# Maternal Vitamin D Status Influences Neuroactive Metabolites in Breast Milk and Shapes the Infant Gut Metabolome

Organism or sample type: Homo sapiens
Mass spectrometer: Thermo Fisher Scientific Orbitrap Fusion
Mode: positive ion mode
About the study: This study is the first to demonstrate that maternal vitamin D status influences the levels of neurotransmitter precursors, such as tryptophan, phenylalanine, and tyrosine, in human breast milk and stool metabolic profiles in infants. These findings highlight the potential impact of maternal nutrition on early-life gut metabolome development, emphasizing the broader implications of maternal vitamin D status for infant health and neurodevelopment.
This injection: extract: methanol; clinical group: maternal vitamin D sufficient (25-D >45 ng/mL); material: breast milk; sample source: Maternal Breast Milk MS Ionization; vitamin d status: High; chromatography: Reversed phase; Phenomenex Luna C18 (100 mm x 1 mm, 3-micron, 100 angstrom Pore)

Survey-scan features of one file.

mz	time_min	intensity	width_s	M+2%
112.5184	34.87	1.9e4	15	-
160.9837	34.87	1.9e4	33	-
188.9785	34.87	1.7e4	13	-
452.8162	34.87	1.4e4	8	-
356.1366	34.88	8.6e4	20	-
147.0651	34.88	8.4e4	4	-
379.2380	34.88	6.9e4	14	-
575.4071	34.88	2.8e4	11	-
306.6942	34.88	2.8e4	7	-
175.4802	34.88	2.2e4	14	-
184.4855	34.88	2.0e4	12	-
116.9719	34.89	5.7e4	23	-
185.9970	34.89	4.8e4	19	-
525.8707	34.89	3.8e4	13	-
358.1320	34.89	3.3e4	20	-
310.1862	34.89	3.2e4	18	-
472.8280	34.89	3.0e4	16	-
244.0114	34.89	2.9e4	19	-
371.2924	34.89	2.3e4	6	-
118.9674	34.89	2.3e4	16	-
293.1743	34.89	2.1e4	14	-
142.9836	34.89	2.0e4	14	-
157.9885	34.89	1.8e4	29	-
399.2752	34.89	1.7e4	20	-
161.0647	34.89	1.6e4	10	-
452.3148	34.90	2.0e4	5	-
147.0651	34.91	1.1e5	2	-
113.0168	34.91	6.9e4	29	-
162.0761	34.91	2.6e4	37	-
114.0166	34.91	2.1e4	13	-
101.0117	34.91	1.9e4	21	-
477.3959	34.92	6.6e4	21	-
540.9855	34.92	4.5e4	24	-
410.3131	34.92	3.5e4	20	-
403.3417	34.92	2.1e4	25	-
428.3544	34.92	1.8e4	35	-
328.7062	34.92	1.4e4	12	-
311.1850	34.92	1.3e4	25	-
117.9596	34.94	8.8e4	91	-
371.2984	34.94	7.2e4	17	-
